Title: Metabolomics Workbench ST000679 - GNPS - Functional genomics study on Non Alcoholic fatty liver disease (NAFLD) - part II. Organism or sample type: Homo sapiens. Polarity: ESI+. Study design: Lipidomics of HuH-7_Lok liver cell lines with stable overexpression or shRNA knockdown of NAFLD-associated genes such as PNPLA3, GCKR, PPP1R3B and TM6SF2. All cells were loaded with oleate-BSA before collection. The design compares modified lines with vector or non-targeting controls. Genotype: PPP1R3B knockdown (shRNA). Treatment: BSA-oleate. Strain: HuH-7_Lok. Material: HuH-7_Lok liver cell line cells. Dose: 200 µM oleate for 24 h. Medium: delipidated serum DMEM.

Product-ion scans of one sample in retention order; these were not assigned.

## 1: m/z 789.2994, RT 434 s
86.098:4 125.000:9 166.063:2 184.072:100 184.961:3 185.075:28 524.368:3 525.373:3 606.553:2 787.099:12

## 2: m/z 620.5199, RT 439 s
107.084:2 119.090:3 135.115:3 147.112:3 161.127:3 257.218:5 259.243:3 269.224:7 271.241:4 275.236:5 285.241:29 287.239:6 289.247:3 295.228:3 297.240:8 299.258:31 301.264:2 309.234:5 311.259:38 313.271:13 325.282:6 337.277:3 339.287:15 349.260:5 349.277:4 351.285:12 353.316:3 361.269:9 363.299:5 365.318:4 375.287:6 585.490:53 585.526:5 602.573:2 603.499:41 620.522:100

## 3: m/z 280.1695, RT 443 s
93.036:1 121.028:4 122.031:3 149.023:96 150.026:100 205.086:6 206.089:16

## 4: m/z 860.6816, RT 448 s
184.072:11 632.574:4 677.549:4 719.588:5 772.586:1 773.606:4 801.544:4 801.593:1 802.631:100 841.684:1

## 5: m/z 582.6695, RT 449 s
59.063:6 69.069:1 109.100:1 121.102:1 149.136:3 219.214:1 237.221:1 270.244:2 282.274:1 283.229:6 285.242:4 298.276:1 309.241:18 311.259:35 313.273:100 326.313:3 337.267:2 339.289:6 463.373:1 519.467:8 547.477:65 549.501:4 564.535:2 564.569:7 565.439:2 565.477:5

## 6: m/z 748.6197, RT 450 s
184.073:19 605.549:4 606.553:5 607.558:36 748.613:100

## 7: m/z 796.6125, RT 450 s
184.073:2 367.320:1 369.337:10 655.566:100

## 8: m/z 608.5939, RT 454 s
121.099:1 135.118:2 145.104:1 233.189:5 235.210:2 243.214:3 261.224:3 265.254:2 283.263:3 285.243:8 307.215:1 309.240:20 311.255:9 313.273:17 327.076:4 328.083:3 335.258:2 337.273:7 339.288:100 341.303:15 383.141:4 384.145:6 439.203:8 440.208:16 495.268:13 496.266:54 551.322:2 551.337:5 552.331:48 573.485:60 575.492:1 575.517:1 590.584:1 591.502:10 591.545:1

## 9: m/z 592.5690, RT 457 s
234.223:2 236.235:2 250.247:2 262.255:34 264.271:4 280.260:5 282.273:1 290.285:4 312.324:1 556.536:3 556.555:6 572.727:1 574.557:100 575.492:2 592.566:28

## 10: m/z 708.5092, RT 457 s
383.143:1 385.279:1 439.201:2 495.266:14 551.329:16 565.558:1 566.556:1 567.565:4 607.390:23 663.451:55 708.510:100

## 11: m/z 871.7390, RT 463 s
184.073:15 686.612:3 811.643:1 813.685:100

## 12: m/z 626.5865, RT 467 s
311.259:1 312.262:2 313.268:1 325.273:15 326.276:29 327.280:19 328.294:3 329.297:2 338.280:1 339.287:18 340.292:32 341.296:23 354.309:2 355.311:1 589.521:2 590.517:4 591.524:100 609.533:14

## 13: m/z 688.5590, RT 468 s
149.023:12 167.031:2 203.176:2 265.252:4 279.165:3 283.265:2 288.241:3 289.245:2 296.249:2 313.257:3 313.274:5 314.274:10 315.271:7 339.284:23 340.294:42 341.297:24 342.311:3 361.274:2 362.286:5 363.294:5 364.289:3 365.300:7 366.308:10 367.309:4 387.288:5 388.287:5 389.273:6 389.296:3 393.372:8 414.310:4 414.325:2 415.309:4 503.308:2 541.371:3 653.547:28 671.535:100

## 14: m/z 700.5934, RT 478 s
187.148:1 264.268:2 321.250:1 323.263:2 325.276:6 327.287:15 337.275:5 339.266:1 339.286:4 353.304:2 365.310:1 377.311:3 379.317:3 401.298:2 413.307:7 415.319:3 425.326:1 426.325:1 427.339:1 441.316:2 441.377:1 520.505:1 537.487:2 545.449:1 553.507:1 602.514:2 617.483:1 617.526:4 618.516:81 665.525:3 665.553:15 682.544:2 682.603:1 683.560:29 683.605:2 700.587:100

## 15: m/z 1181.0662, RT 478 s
313.275:29 339.291:18 341.312:2 551.503:32 569.509:1 569.529:4 577.518:41 586.543:31 595.530:9 612.557:100 832.659:3 858.142:3 858.616:3 859.153:1 1181.082:16

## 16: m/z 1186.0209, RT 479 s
591.495:31 617.510:100 1186.020:43

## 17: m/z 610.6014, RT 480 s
59.063:2 83.086:1 95.088:1 121.104:1 219.203:2 237.214:2 245.232:1 265.256:1 270.238:2 309.240:1 311.258:39 312.283:2 313.274:20 337.270:9 339.289:54 341.301:8 575.501:100 577.509:5 592.591:1 592.610:2 593.510:13 610.611:7

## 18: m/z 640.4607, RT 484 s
135.117:1 248.246:1 265.253:2 266.256:2 267.259:1 313.272:2 314.277:2 315.278:1 339.289:46 340.293:66 341.296:51 366.308:2 367.312:2 368.323:1 603.534:5 604.537:12 605.540:100 622.549:1 623.552:16

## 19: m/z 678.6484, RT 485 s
59.063:11 191.177:2 285.256:4 286.265:5 287.266:2 303.267:7 304.270:11 305.276:5 325.269:4 326.278:4 328.296:2 339.288:30 340.293:54 341.295:34 353.266:7 377.305:15 378.307:37 379.304:43 381.300:30 391.322:2 407.317:6 580.535:4 601.516:20 602.583:3 602.602:2 642.542:4 643.556:81 660.579:3 660.616:2 660.659:6 661.465:2 661.563:100

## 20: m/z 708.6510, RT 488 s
59.064:1 88.076:6 88.114:19 100.116:4 121.098:1 184.078:1 309.207:1 309.226:1 310.222:1 313.274:1 321.212:6 322.218:6 336.190:2 377.230:6 378.246:1 385.284:1 430.251:2 439.208:5 495.232:2 495.251:3 495.273:1 495.293:3 551.331:7 602.570:1 607.383:11 621.583:2 648.446:4 648.490:19 648.520:6 663.452:22 673.556:4 673.585:2 675.442:2 681.517:1 691.663:1 708.642:100

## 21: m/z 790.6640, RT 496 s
184.074:16 185.078:1 491.377:1 605.545:9 649.511:4 708.585:1 730.493:1 732.556:4 747.501:1 790.662:100

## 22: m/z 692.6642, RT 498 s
59.063:4 219.210:1 220.210:2 265.250:1 266.254:1 299.272:4 300.278:5 301.140:4 301.280:3 302.142:3 311.260:1 317.284:6 318.285:11 319.290:5 339.288:37 340.293:54 341.296:33 365.312:2 366.310:2 367.322:1 391.322:18 392.325:40 393.328:34 413.268:9 414.270:13 420.357:2 421.359:2 577.520:12 583.531:2 616.597:2 655.563:2 656.569:4 657.572:94 674.576:4 674.637:1 675.583:100

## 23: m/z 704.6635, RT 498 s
59.063:10 149.134:3 184.073:13 185.075:3 265.252:4 271.239:3 289.253:5 312.271:3 317.288:5 325.264:3 339.292:5 340.291:8 341.291:4 341.313:3 353.261:15 380.321:5 381.301:22 405.291:6 405.311:5 407.312:4 407.328:4 433.320:6 433.340:8 599.498:6 627.536:12 628.600:4 646.613:8 669.491:4 669.567:20 669.601:7 687.564:36 687.599:5 687.626:3 702.328:3 702.354:4 704.661:100

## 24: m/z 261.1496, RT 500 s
98.976:100 99.980:38 140.000:21 141.006:21 141.037:21 142.028:7 159.034:30 160.036:37 187.148:8 243.111:9

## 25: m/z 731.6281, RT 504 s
59.063:10 135.121:1 175.143:2 184.073:7 185.074:1 308.256:1 331.231:2 345.233:1 353.273:1 381.300:1 382.307:2 413.344:1 590.501:1 590.569:2 612.617:3 630.587:2 630.617:5 630.632:3 646.559:3 654.576:1 666.412:1 671.528:2 671.555:4 671.620:1 714.544:1 714.569:2 714.612:1 731.623:100

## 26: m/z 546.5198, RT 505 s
89.059:1 133.083:2 177.112:1 247.235:1 250.258:5 252.273:3 262.253:29 264.268:39 264.300:1 265.256:1 280.249:1 280.264:3 282.277:6 284.294:1 291.237:3 335.257:1 341.308:1 403.233:4 516.508:1 516.527:1 528.482:1 528.509:7 528.531:3 529.373:11 529.404:2 546.524:100

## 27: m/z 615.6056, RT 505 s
313.274:19 314.278:24 341.305:19 342.310:25 579.538:2 580.539:100 598.549:6

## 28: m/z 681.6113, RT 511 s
59.063:14 265.255:2 266.254:2 339.286:2 341.295:1 342.306:4 343.313:4 355.285:2 356.288:2 378.309:2 379.313:3 381.299:37 382.303:44 384.322:2 407.310:1 408.321:2 409.333:19 410.332:29 439.207:2 440.202:4 495.269:6 496.268:16 551.325:5 552.329:20 575.503:4 576.505:35 603.549:1 604.538:18 604.599:2 605.606:3 607.386:3 608.390:32 646.570:9 663.449:1 664.455:100 664.584:7

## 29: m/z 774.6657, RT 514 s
111.092:1 184.073:19 321.208:1 375.251:1 376.252:1 404.306:1 633.576:3 633.622:1 657.642:2 659.575:1 659.613:1 697.550:1 714.496:1 714.554:3 754.566:1 757.574:1 774.671:100

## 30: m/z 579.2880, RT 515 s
301.141:100 579.293:16

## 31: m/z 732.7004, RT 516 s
59.062:6 184.074:24 339.294:1 368.343:1 369.353:2 387.364:2 414.358:1 432.349:2 591.533:2 591.550:1 591.605:1 615.609:1 631.612:2 631.633:3 633.644:2 656.623:2 657.622:1 672.578:1 672.601:1 697.601:7 715.607:4 715.627:3 730.208:1 730.247:1 730.359:1 732.693:100

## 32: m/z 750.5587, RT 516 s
88.113:11 89.118:1 102.131:1 630.617:1 631.630:1 633.652:1 644.634:2 645.629:3 645.664:1 648.622:1 649.640:1 650.655:1 651.638:2 662.648:1 690.538:1 750.562:100

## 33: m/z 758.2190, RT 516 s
147.067:1 184.074:5 207.030:1 221.086:2 267.002:1 281.050:14 295.107:1 326.972:1 341.019:6 355.068:5 415.036:5 429.089:7 475.008:2 503.110:10 698.562:1 740.585:1 741.189:1 758.220:100

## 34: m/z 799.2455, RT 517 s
59.063:6 149.027:4 184.075:7 311.273:2 391.284:15 392.287:9 498.371:2 521.451:6 557.409:3 695.609:9 739.493:8 781.695:12 797.087:2 799.251:100

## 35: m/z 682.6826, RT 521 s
59.063:11 327.289:3 328.295:3 329.288:3 339.289:7 340.295:7 341.296:7 354.311:4 356.335:3 368.321:4 381.324:3 381.345:4 382.339:13 383.346:12 394.348:5 396.356:4 423.362:4 440.211:5 496.267:8 497.265:7 497.284:6 552.337:9 553.334:11 577.518:3 608.385:6 609.398:23 619.626:9 637.627:5 646.576:6 647.587:92 664.603:4 665.457:90 665.515:3 665.573:3 665.610:17 682.679:100

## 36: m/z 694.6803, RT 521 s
59.063:9 264.267:1 299.272:1 300.278:2 301.282:1 314.274:1 317.283:3 318.285:4 319.289:3 339.289:1 340.294:2 341.305:8 342.307:14 343.311:7 367.316:2 368.324:1 381.297:2 391.322:5 392.322:10 393.327:8 395.314:20 409.333:6 420.356:1 421.360:2 423.349:8 575.499:6 579.535:35 589.520:7 603.535:5 617.555:1 618.618:4 658.576:1 659.588:52 676.658:7 677.598:22 694.672:100

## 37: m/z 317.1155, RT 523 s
79.057:1 91.056:2 133.106:1 135.115:2 233.153:1 236.208:2 256.962:17 275.188:2 282.255:1 299.270:3 300.159:4 300.257:10 317.114:100

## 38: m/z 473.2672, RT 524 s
59.064:12 88.109:1 208.947:3 378.910:1 413.255:13 473.263:100

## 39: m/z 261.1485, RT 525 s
59.062:8 98.977:100 99.979:43 140.003:30 141.005:42 141.041:12 158.989:13 158.996:4 159.008:4 159.033:55 160.014:4 160.024:13 160.036:34 200.066:14 201.020:19 201.083:14 219.079:54 242.969:21

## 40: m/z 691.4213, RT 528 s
301.140:33 409.382:2 413.266:100 576.508:2 691.418:35
